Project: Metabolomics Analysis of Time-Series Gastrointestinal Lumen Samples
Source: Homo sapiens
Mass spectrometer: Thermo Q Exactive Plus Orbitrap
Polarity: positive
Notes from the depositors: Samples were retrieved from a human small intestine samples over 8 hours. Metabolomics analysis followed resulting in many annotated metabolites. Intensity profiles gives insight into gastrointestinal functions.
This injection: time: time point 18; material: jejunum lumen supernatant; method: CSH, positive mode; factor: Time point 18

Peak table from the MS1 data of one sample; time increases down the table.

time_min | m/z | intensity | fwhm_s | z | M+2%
6.37 | 164.1369 | 1.1e5 | 11 | - | -
6.38 | 814.6349 | 1.8e5 | 4 | - | -
6.38 | 901.4997 | 1.4e5 | 5 | - | -
6.38 | 579.5373 | 1.1e5 | 4 | - | -
6.38 | 183.1946 | 9.1e4 | 7 | - | -
6.39 | 832.5089 | 3.0e5 | 6 | 1 | -
6.39 | 350.2556 | 2.1e5 | 7 | - | -
6.39 | 890.4667 | 9.5e4 | 4 | - | -
6.39 | 158.0200 | 1.1e5 | 6 | - | -
6.40 | 214.0748 | 6.3e5 | 67 | - | -
6.40 | 449.3391 | 3.2e5 | 10 | - | -
6.40 | 900.4957 | 2.2e5 | 5 | - | -
6.40 | 196.1806 | 1.8e5 | 12 | - | -
6.40 | 450.3595 | 1.5e5 | 30 | - | -
6.40 | 448.3518 | 1.0e5 | 3 | - | -
6.40 | 196.1567 | 9.1e4 | 7 | - | -
6.41 | 294.2441 | 1.2e5 | 8 | - | -
6.41 | 215.1058 | 1.2e5 | 20 | - | -
6.41 | 766.5273 | 1.1e5 | 5 | - | -
6.42 | 236.1685 | 1.5e5 | 22 | - | -
6.42 | 160.0150 | 1.0e5 | 5 | - | -
6.42 | 534.4542 | 9.9e4 | 4 | - | -
6.42 | 195.1866 | 1.1e5 | 5 | - | -
6.43 | 198.1966 | 1.5e5 | 5 | - | -
6.43 | 158.0352 | 1.3e5 | 23 | - | -
6.43 | 422.3284 | 1.2e5 | 5 | - | -
6.43 | 178.1346 | 1.2e5 | 5 | - | -
6.43 | 172.1339 | 1.0e5 | 5 | - | -
6.43 | 228.1970 | 9.1e4 | 10 | - | -
6.44 | 214.0678 | 2.4e5 | 18 | - | -
6.44 | 214.1163 | 2.0e5 | 5 | - | -
6.45 | 214.0299 | 4.3e5 | 8 | - | -
6.45 | 196.2201 | 1.1e5 | 11 | - | -
6.45 | 196.1598 | 1.6e5 | 22 | - | -
6.45 | 209.2020 | 1.1e5 | 7 | - | -
6.46 | 214.0364 | 4.5e5 | 3 | - | -
6.46 | 416.3749 | 1.3e5 | 6 | - | -
6.46 | 140.9977 | 1.1e5 | 3 | - | -
6.46 | 352.2473 | 9.9e4 | 6 | - | -
6.46 | 304.2622 | 9.1e4 | 5 | - | -
6.47 | 414.8699 | 1.1e5 | 4 | - | -
6.47 | 198.1966 | 1.1e5 | 2 | - | -
6.48 | 803.5470 | 4.1e5 | 27 | - | -
6.48 | 456.8581 | 1.2e5 | 4 | - | -
6.48 | 969.7401 | 1.0e5 | 4 | 1 | -
6.49 | 615.4980 | 1.8e5 | 4 | 1 | -
6.49 | 478.8452 | 1.0e5 | 5 | - | -
6.49 | 480.8431 | 1.0e5 | 2 | - | -
6.49 | 385.3805 | 9.7e4 | 8 | - | -
6.49 | 312.2547 | 9.1e4 | 6 | - | -
6.51 | 198.1962 | 1.3e5 | 3 | - | -
6.52 | 214.0358 | 5.2e5 | 7 | - | -
6.52 | 359.3281 | 1.1e5 | 2 | - | -
6.52 | 196.1807 | 1.8e5 | 7 | - | -
6.52 | 158.0350 | 1.2e5 | 3 | - | -
6.53 | 200.9529 | 9.3e4 | 28 | - | -
6.53 | 157.0841 | 9.1e4 | 8 | - | -
6.54 | 213.2287 | 1.9e5 | 14 | - | -
6.54 | 214.9576 | 1.8e5 | 8 | - | -
6.54 | 140.9978 | 1.1e5 | 4 | - | -
6.55 | 602.8627 | 1.3e5 | 4 | - | -
6.55 | 642.5163 | 1.0e5 | 4 | - | -
6.56 | 196.1603 | 1.7e5 | 10 | - | -
6.56 | 233.1227 | 9.2e4 | 6 | - | -
6.57 | 641.5140 | 1.4e5 | 4 | - | -
6.57 | 138.1283 | 1.3e5 | 12 | - | -
6.58 | 214.0300 | 5.0e5 | 5 | 1 | -
6.58 | 804.5499 | 2.1e5 | 19 | 1 | -
6.58 | 214.1130 | 1.8e5 | 12 | - | -
6.58 | 214.0642 | 1.7e5 | 8 | - | -
6.58 | 626.3511 | 9.7e4 | 5 | - | -
6.58 | 140.9974 | 9.2e4 | 6 | - | -
6.59 | 214.1503 | 5.4e5 | 9 | - | -
6.61 | 336.2521 | 2.3e5 | 31 | - | -
6.61 | 159.0273 | 1.4e5 | 15 | - | -
6.61 | 214.1173 | 1.3e5 | 3 | - | -
6.61 | 228.2335 | 9.2e4 | 24 | - | -
6.62 | 252.0468 | 2.2e5 | 25 | - | -
6.62 | 624.2385 | 1.2e5 | 4 | - | -
6.62 | 196.2222 | 9.8e4 | 10 | - | -
6.62 | 227.2075 | 9.3e4 | 3 | - | -
6.62 | 447.9055 | 9.1e4 | 8 | - | -
6.62 | 196.1808 | 1.6e5 | 8 | - | -
6.63 | 158.0354 | 1.2e5 | 22 | - | -
6.63 | 140.9978 | 1.1e5 | 5 | - | -
6.65 | 210.0592 | 1.4e5 | 11 | - | -
6.65 | 676.8664 | 1.4e5 | 14 | - | -
6.65 | 196.1196 | 1.2e5 | 12 | - | -
6.65 | 199.1835 | 9.5e4 | 4 | - | -
6.65 | 587.5513 | 4.1e5 | 4 | 1 | -
6.65 | 666.6905 | 3.0e5 | 4 | 1 | -
6.65 | 610.6274 | 2.7e5 | 5 | - | -
6.65 | 652.6744 | 2.5e5 | 4 | 1 | -
6.65 | 566.8908 | 9.3e4 | 5 | - | -
6.65 | 172.1339 | 9.2e4 | 4 | - | -
6.66 | 220.9352 | 2.7e5 | 171 | - | -
6.66 | 334.2366 | 1.3e5 | 6 | - | -
6.66 | 548.5060 | 1.2e5 | 4 | 1 | -
6.66 | 342.8702 | 1.0e5 | 5 | - | -
6.67 | 553.4613 | 1.4e5 | 4 | - | -
6.67 | 196.1214 | 1.0e5 | 6 | - | -
6.68 | 569.4353 | 1.4e5 | 4 | 1 | -
6.68 | 611.6303 | 1.1e5 | 4 | - | -
6.68 | 198.1966 | 1.4e5 | 10 | - | -
6.70 | 196.1807 | 1.5e5 | 11 | - | -
6.70 | 352.2475 | 9.9e4 | 5 | - | -
6.71 | 198.1775 | 3.2e5 | 44 | - | -
6.71 | 430.2452 | 2.5e5 | 30 | - | -
6.72 | 196.2196 | 1.0e5 | 5 | - | -
6.72 | 336.2314 | 9.2e4 | 2 | - | -
6.73 | 142.0044 | 3.6e5 | 20 | - | -
6.73 | 237.0770 | 1.3e5 | 14 | - | -
6.74 | 214.0300 | 4.7e5 | 5 | - | -
6.74 | 278.8945 | 1.8e5 | 29 | - | -
6.74 | 140.0687 | 1.0e5 | 6 | - | -
6.74 | 258.1508 | 1.9e5 | 18 | - | -
6.74 | 214.0681 | 1.4e5 | 3 | - | -
6.74 | 724.4908 | 1.3e5 | 5 | 1 | -
6.75 | 214.1454 | 5.7e5 | 5 | - | -
6.75 | 140.9980 | 1.2e5 | 18 | - | -
6.76 | 214.0364 | 5.0e5 | 3 | - | -
6.76 | 717.3892 | 1.5e5 | 4 | 1 | -
6.76 | 158.0200 | 1.3e5 | 8 | - | -
6.77 | 679.4330 | 1.2e5 | 4 | - | -
6.77 | 217.1056 | 2.4e5 | 27 | - | -
6.77 | 214.1130 | 1.7e5 | 21 | - | -
6.77 | 173.0792 | 1.7e5 | 25 | - | -
6.77 | 334.2366 | 1.2e5 | 8 | - | -
6.78 | 214.0652 | 1.8e5 | 12 | - | -
6.80 | 214.1194 | 1.0e5 | 4 | - | -
6.83 | 968.7043 | 1.9e5 | 3 | 1 | -
6.83 | 256.0473 | 9.7e4 | 2 | - | -
6.83 | 180.1602 | 1.2e5 | 3 | - | -
6.84 | 196.1808 | 1.7e5 | 10 | - | -
6.84 | 946.7230 | 1.2e5 | 4 | 1 | -
6.84 | 462.8750 | 1.2e5 | 4 | - | -
6.85 | 142.0043 | 3.9e5 | 7 | - | -
6.85 | 268.2280 | 9.6e4 | 8 | - | -
6.86 | 214.0297 | 3.6e5 | 6 | - | -
6.86 | 422.3283 | 1.2e5 | 5 | - | -
6.86 | 787.6720 | 1.2e5 | 4 | - | -
6.86 | 321.2608 | 9.3e4 | 4 | - | -
6.87 | 943.7409 | 4.4e5 | 7 | 1 | -
6.87 | 436.3290 | 1.7e5 | 21 | - | -
6.87 | 589.5330 | 1.6e5 | 6 | - | -
6.87 | 346.8823 | 1.3e5 | 24 | - | -
6.87 | 572.4383 | 1.3e5 | 7 | - | -
6.87 | 142.1596 | 1.2e5 | 11 | - | -
6.87 | 555.4680 | 4.6e5 | 6 | - | -
6.88 | 124.0874 | 1.1e5 | 2 | - | -
6.89 | 562.5218 | 3.5e5 | 5 | - | -
6.89 | 160.0318 | 9.7e4 | 4 | - | -
6.90 | 137.1272 | 2.7e5 | 4 | - | -
6.90 | 144.1752 | 1.9e5 | 31 | - | -
6.90 | 590.5537 | 1.9e5 | 4 | 1 | -
6.90 | 180.1026 | 1.3e5 | 4 | - | -
6.90 | 138.0919 | 1.2e5 | 2 | - | -
6.90 | 137.3779 | 1.0e5 | 4 | - | -
6.90 | 288.9232 | 6.2e5 | 228 | - | -
6.90 | 137.1238 | 4.3e5 | 4 | - | -
6.90 | 1083.9341 | 2.3e5 | 5 | 1 | -
6.90 | 137.3748 | 1.5e5 | 4 | - | -
6.90 | 187.1269 | 1.1e5 | 2 | - | -
6.90 | 548.2737 | 1.0e5 | 3 | - | -
6.91 | 575.5171 | 6.3e5 | 5 | - | -
6.91 | 214.0643 | 1.8e5 | 3 | - | -
6.91 | 144.1318 | 1.6e5 | 5 | - | -
6.91 | 563.5255 | 1.4e5 | 6 | - | -
6.91 | 205.1233 | 1.3e5 | 3 | - | -
6.91 | 397.3805 | 1.1e5 | 10 | - | -
6.91 | 219.1761 | 1.0e5 | 3 | - | -
6.92 | 163.1127 | 1.2e5 | 4 | - | -
6.92 | 492.8867 | 1.2e5 | 3 | - | -
6.92 | 480.8424 | 1.2e5 | 4 | - | -
6.92 | 492.4407 | 9.5e4 | 5 | - | -
6.93 | 524.8459 | 1.4e5 | 3 | - | -
6.93 | 125.9868 | 1.1e5 | 5 | - | -
6.94 | 159.0272 | 1.1e5 | 4 | - | -
6.95 | 218.0853 | 1.7e5 | 13 | - | -
6.95 | 566.8913 | 9.6e4 | 11 | - | -
6.95 | 177.0223 | 9.4e4 | 2 | - | -
6.96 | 213.2288 | 1.9e5 | 3 | - | -
6.96 | 209.2021 | 1.2e5 | 5 | - | -
6.97 | 591.4982 | 2.9e5 | 4 | 1 | -
6.97 | 214.1096 | 2.5e5 | 7 | - | -
6.97 | 196.1199 | 1.2e5 | 3 | - | -
6.97 | 198.1346 | 9.7e4 | 2 | - | -
6.98 | 142.0043 | 4.2e5 | 6 | - | -
6.98 | 158.1910 | 1.5e5 | 20 | - | -
6.98 | 410.8579 | 1.3e5 | 5 | - | -
6.99 | 228.2337 | 1.0e5 | 10 | - | -
7.00 | 214.1062 | 4.7e5 | 33 | - | -
7.00 | 214.0714 | 3.5e5 | 13 | - | -
7.00 | 196.2200 | 1.0e5 | 7 | - | -
7.00 | 360.3250 | 9.8e4 | 3 | - | -
7.01 | 214.0646 | 2.0e5 | 9 | - | -
7.01 | 196.1807 | 1.6e5 | 6 | - | -
7.01 | 195.1867 | 1.1e5 | 6 | - | -
7.02 | 758.2252 | 5.3e5 | 5 | 1 | 60
7.02 | 622.5456 | 4.6e5 | 5 | 1 | -
7.02 | 159.0272 | 1.3e5 | 5 | - | -
7.02 | 617.5899 | 1.2e5 | 3 | - | -
7.02 | 638.5194 | 1.0e5 | 4 | - | -
7.03 | 617.5141 | 2.2e5 | 4 | 1 | -
7.03 | 214.1165 | 1.5e5 | 8 | - | -
7.04 | 220.1687 | 9.9e4 | 9 | - | -
7.05 | 596.6002 | 2.3e5 | 5 | 1 | -
7.05 | 122.0969 | 1.2e5 | 4 | - | -
7.06 | 214.1502 | 5.9e5 | 9 | - | -
7.07 | 196.1807 | 1.6e5 | 5 | - | -
7.07 | 157.0842 | 9.4e4 | 6 | - | -
7.08 | 181.1705 | 1.0e5 | 4 | - | -
7.09 | 643.5302 | 4.0e5 | 4 | 1 | -
7.09 | 638.5743 | 1.3e5 | 4 | - | -
7.09 | 178.1234 | 1.3e5 | 3 | - | -
7.09 | 158.0199 | 1.1e5 | 8 | - | -
7.09 | 283.2650 | 2.2e5 | 4 | - | -
7.09 | 436.3289 | 1.6e5 | 8 | - | -
7.09 | 469.3310 | 1.2e5 | 5 | - | -
7.09 | 196.1214 | 1.1e5 | 14 | - | -
7.09 | 728.5000 | 1.0e5 | 5 | - | -
7.10 | 593.6200 | 1.4e5 | 3 | 1 | -
7.10 | 198.1962 | 1.4e5 | 7 | - | -
7.11 | 565.5887 | 5.2e5 | 4 | 1 | -
7.11 | 806.6519 | 3.2e5 | 4 | 1 | -
7.11 | 570.5444 | 2.9e5 | 4 | 1 | -
7.11 | 200.1928 | 2.2e5 | 9 | - | -
7.11 | 592.5263 | 1.4e5 | 4 | 1 | -
7.12 | 214.1096 | 2.7e5 | 16 | - | -
7.12 | 616.5661 | 2.0e5 | 5 | 1 | -
7.12 | 784.6684 | 1.3e5 | 3 | - | -
7.12 | 660.5122 | 1.2e5 | 3 | - | -
7.12 | 642.5818 | 1.0e5 | 2 | - | -
7.12 | 310.2389 | 1.0e5 | 4 | - | -
7.13 | 594.5844 | 1.4e5 | 4 | - | -
7.13 | 366.3745 | 1.3e5 | 6 | - | -
7.13 | 982.7195 | 1.1e5 | 4 | - | -
7.13 | 215.1058 | 1.1e5 | 11 | - | -
7.14 | 960.7379 | 1.4e5 | 4 | - | -
7.14 | 140.9978 | 1.1e5 | 9 | - | -
7.14 | 302.1419 | 1.1e5 | 5 | - | -
7.15 | 180.1602 | 1.5e5 | 13 | - | -
7.15 | 750.5614 | 9.6e4 | 9 | - | -
7.15 | 252.2330 | 9.2e4 | 8 | - | -
7.16 | 214.0676 | 1.9e5 | 18 | - | -
7.16 | 213.2287 | 1.8e5 | 9 | - | -
7.16 | 196.1805 | 1.7e5 | 6 | - | -
7.17 | 922.7730 | 9.7e4 | 3 | - | -
7.17 | 385.3806 | 9.6e4 | 3 | - | -
7.18 | 359.3285 | 1.1e5 | 3 | - | -
7.18 | 140.9978 | 9.1e4 | 4 | - | -
7.19 | 463.4502 | 3.6e5 | 4 | 1 | -
7.19 | 159.0272 | 1.2e5 | 10 | - | -
7.19 | 196.2195 | 1.1e5 | 10 | - | -
7.20 | 196.2221 | 1.1e5 | 16 | - | -
7.20 | 214.0597 | 1.1e5 | 5 | - | -
7.20 | 197.1682 | 1.0e5 | 15 | - | -
7.21 | 214.1062 | 4.7e5 | 2 | - | -
7.22 | 927.7297 | 2.2e5 | 5 | 1 | -
7.23 | 214.0679 | 1.8e5 | 3 | - | -
7.23 | 676.8667 | 1.6e5 | 5 | - | -
7.24 | 159.0270 | 1.6e5 | 2 | - | -
7.24 | 140.9977 | 9.2e4 | 2 | - | -
7.25 | 183.1946 | 1.0e5 | 9 | - | -
7.25 | 215.1058 | 1.1e5 | 3 | - | -
7.25 | 449.1557 | 9.7e4 | 5 | - | -
7.26 | 260.1523 | 9.2e4 | 3 | - | -
7.27 | 343.3333 | 2.3e5 | 65 | - | -
7.27 | 214.1130 | 1.9e5 | 5 | - | -
7.27 | 381.2999 | 1.1e5 | 3 | - | -
7.28 | 698.2577 | 2.0e5 | 5 | 1 | 49
7.28 | 478.8457 | 1.4e5 | 6 | - | -
7.28 | 422.8836 | 1.4e5 | 5 | - | -
7.28 | 359.3284 | 1.1e5 | 9 | - | -
7.28 | 195.1866 | 1.1e5 | 11 | - | -
7.28 | 805.5527 | 1.2e5 | 3 | - | -
7.28 | 469.3307 | 1.1e5 | 5 | - | -
7.29 | 304.2623 | 1.3e5 | 8 | - | -
7.30 | 602.8620 | 1.4e5 | 4 | - | -
7.30 | 140.0688 | 1.2e5 | 3 | - | -
7.30 | 243.9426 | 1.1e5 | 4 | - | -
7.30 | 291.2443 | 1.1e5 | 4 | - | -
7.31 | 214.1062 | 4.9e5 | 26 | - | -
7.31 | 198.1776 | 3.1e5 | 36 | - | -
7.31 | 422.3282 | 1.2e5 | 7 | - | -
7.31 | 416.3752 | 1.1e5 | 2 | - | -
7.31 | 132.1389 | 1.0e5 | 2 | - | -
7.31 | 239.1496 | 9.8e4 | 22 | - | -
7.32 | 214.0680 | 2.2e5 | 8 | - | -
7.32 | 200.9531 | 1.2e5 | 3 | - | -
7.33 | 214.1511 | 4.0e5 | 3 | - | -
7.34 | 214.1165 | 1.6e5 | 4 | - | -
7.34 | 694.7213 | 1.2e5 | 4 | - | -
7.35 | 196.1666 | 3.8e5 | 3 | - | -
7.35 | 680.7052 | 1.5e5 | 4 | 1 | -
7.35 | 666.8385 | 1.2e5 | 3 | - | -
7.35 | 593.6005 | 3.6e5 | 5 | 1 | -
7.35 | 671.5253 | 3.2e5 | 5 | 1 | -
7.35 | 666.5698 | 2.7e5 | 5 | 1 | -
7.35 | 529.4636 | 2.6e5 | 5 | 1 | -
7.35 | 615.5822 | 2.3e5 | 4 | 1 | -
7.35 | 638.6587 | 1.4e5 | 2 | 1 | -
7.35 | 198.9576 | 1.0e5 | 4 | - | -
7.35 | 220.1688 | 9.1e4 | 4 | - | -
7.36 | 694.6009 | 1.9e5 | 4 | 1 | -
7.38 | 196.1808 | 1.7e5 | 16 | - | -
7.38 | 633.5090 | 9.6e4 | 4 | - | -
7.39 | 628.5538 | 9.4e4 | 4 | - | -
7.40 | 214.1501 | 5.2e5 | 4 | - | -
7.40 | 214.1436 | 2.6e5 | 2 | - | -
7.40 | 213.2288 | 1.8e5 | 15 | - | -
7.40 | 214.0644 | 1.6e5 | 10 | - | -
7.40 | 490.8715 | 1.4e5 | 5 | - | -
7.40 | 158.0199 | 1.1e5 | 5 | - | -
7.40 | 157.9921 | 9.1e4 | 3 | - | -
7.41 | 196.1805 | 1.5e5 | 9 | - | -
7.41 | 214.9574 | 1.7e5 | 7 | - | -
7.42 | 820.6670 | 2.6e5 | 5 | 1 | -
7.43 | 153.1392 | 2.3e5 | 44 | - | -
7.43 | 167.1549 | 1.8e5 | 6 | - | -
7.43 | 196.2209 | 1.1e5 | 8 | - | -
7.43 | 662.5745 | 1.1e5 | 4 | - | -
7.43 | 140.9978 | 9.8e4 | 4 | - | -
7.44 | 667.5298 | 3.0e5 | 4 | 1 | -
7.44 | 466.8869 | 2.3e5 | 126 | - | -
7.44 | 369.3526 | 1.5e5 | 4 | - | -
7.44 | 199.1835 | 9.2e4 | 6 | - | -
7.45 | 630.5825 | 2.8e5 | 5 | 1 | -
7.45 | 414.8698 | 1.3e5 | 5 | - | -
7.45 | 385.3805 | 1.3e5 | 7 | - | -
7.45 | 974.7530 | 1.0e5 | 3 | - | -
7.45 | 401.3755 | 1.0e5 | 10 | - | -
7.45 | 480.8427 | 9.3e4 | 5 | - | -
7.47 | 140.9977 | 1.3e5 | 15 | - | -
7.47 | 196.1194 | 1.1e5 | 4 | - | -
7.47 | 996.7371 | 9.7e4 | 4 | 1 | -
7.48 | 135.1021 | 5.2e5 | 25 | - | -
7.49 | 256.0474 | 9.0e4 | 5 | - | -
7.50 | 196.1810 | 1.7e5 | 13 | - | -
7.50 | 125.9867 | 1.2e5 | 5 | - | -
7.51 | 214.0309 | 5.3e5 | 4 | - | -
7.51 | 158.0200 | 1.3e5 | 7 | - | -
7.51 | 469.3306 | 1.0e5 | 5 | - | -
7.52 | 142.0043 | 3.9e5 | 12 | - | -
7.52 | 398.8992 | 1.5e5 | 4 | - | -
7.52 | 198.1967 | 1.3e5 | 6 | - | -
7.53 | 196.1666 | 4.4e5 | 11 | - | -
7.53 | 214.0364 | 4.3e5 | 3 | - | -
7.53 | 140.0688 | 1.1e5 | 10 | - | -
7.53 | 141.1392 | 1.1e5 | 3 | - | -
7.54 | 424.8983 | 2.4e5 | 149 | - | -
7.54 | 239.1497 | 9.1e4 | 8 | - | -
7.55 | 321.2610 | 1.3e5 | 3 | - | -
7.57 | 297.2632 | 1.4e5 | 6 | - | -
7.58 | 198.2374 | 9.1e4 | 5 | - | -
7.59 | 534.8746 | 1.9e5 | 24 | - | -
7.60 | 850.6775 | 1.9e5 | 5 | - | -
7.60 | 334.2367 | 1.6e5 | 9 | - | -
7.60 | 214.0632 | 1.3e5 | 3 | - | -
7.60 | 456.8581 | 1.2e5 | 8 | - | -
7.60 | 685.5407 | 1.2e5 | 5 | - | -
7.60 | 462.8753 | 1.1e5 | 5 | - | -
7.60 | 680.5852 | 9.6e4 | 2 | - | -
7.60 | 832.2445 | 4.6e5 | 4 | 1 | 60
7.60 | 556.8627 | 1.5e5 | 12 | - | -
7.60 | 412.8549 | 1.1e5 | 3 | - | -
7.60 | 734.8259 | 1.0e5 | 8 | - | -
7.60 | 138.0920 | 1.0e5 | 3 | - | -
7.61 | 702.8664 | 9.5e4 | 10 | - | -
7.62 | 178.1235 | 1.6e5 | 4 | - | -
7.62 | 128.9540 | 1.4e5 | 2 | - | -
7.62 | 196.1201 | 1.1e5 | 10 | - | -
7.62 | 1009.8096 | 1.1e5 | 4 | 1 | -
7.62 | 213.2327 | 1.1e5 | 5 | - | -
7.63 | 214.1439 | 3.8e5 | 2 | - | -
7.63 | 214.1131 | 2.0e5 | 6 | - | -
7.63 | 492.8863 | 1.1e5 | 3 | - | -
7.63 | 635.5038 | 1.4e5 | 5 | - | -
7.63 | 159.0273 | 1.3e5 | 28 | - | -
7.63 | 576.5379 | 1.2e5 | 4 | - | -
7.64 | 619.5305 | 5.6e5 | 5 | 1 | -
7.66 | 214.0645 | 1.6e5 | 5 | - | -
7.66 | 140.1269 | 1.1e5 | 4 | - | -
7.67 | 644.8501 | 1.2e5 | 2 | - | -
7.67 | 632.5987 | 9.8e4 | 2 | - | -
7.68 | 214.0304 | 5.2e5 | 3 | - | -
7.68 | 298.2753 | 1.6e5 | 32 | - | -
7.68 | 178.1346 | 1.3e5 | 5 | - | -
7.69 | 214.1096 | 2.7e5 | 16 | - | -
7.69 | 214.1198 | 1.3e5 | 7 | - | -
7.69 | 160.0319 | 1.0e5 | 8 | - | -
7.69 | 592.8333 | 1.3e5 | 3 | - | -
7.69 | 339.3466 | 1.1e5 | 3 | - | -
7.70 | 626.3515 | 1.1e5 | 4 | - | -
7.71 | 196.2208 | 1.1e5 | 6 | - | -
7.71 | 692.8375 | 1.1e5 | 2 | - | -
7.72 | 566.8917 | 1.0e5 | 4 | - | -
7.73 | 214.1442 | 3.9e5 | 2 | - | -
7.73 | 214.0361 | 4.9e5 | 6 | - | -
7.74 | 834.6828 | 1.3e5 | 5 | 1 | -
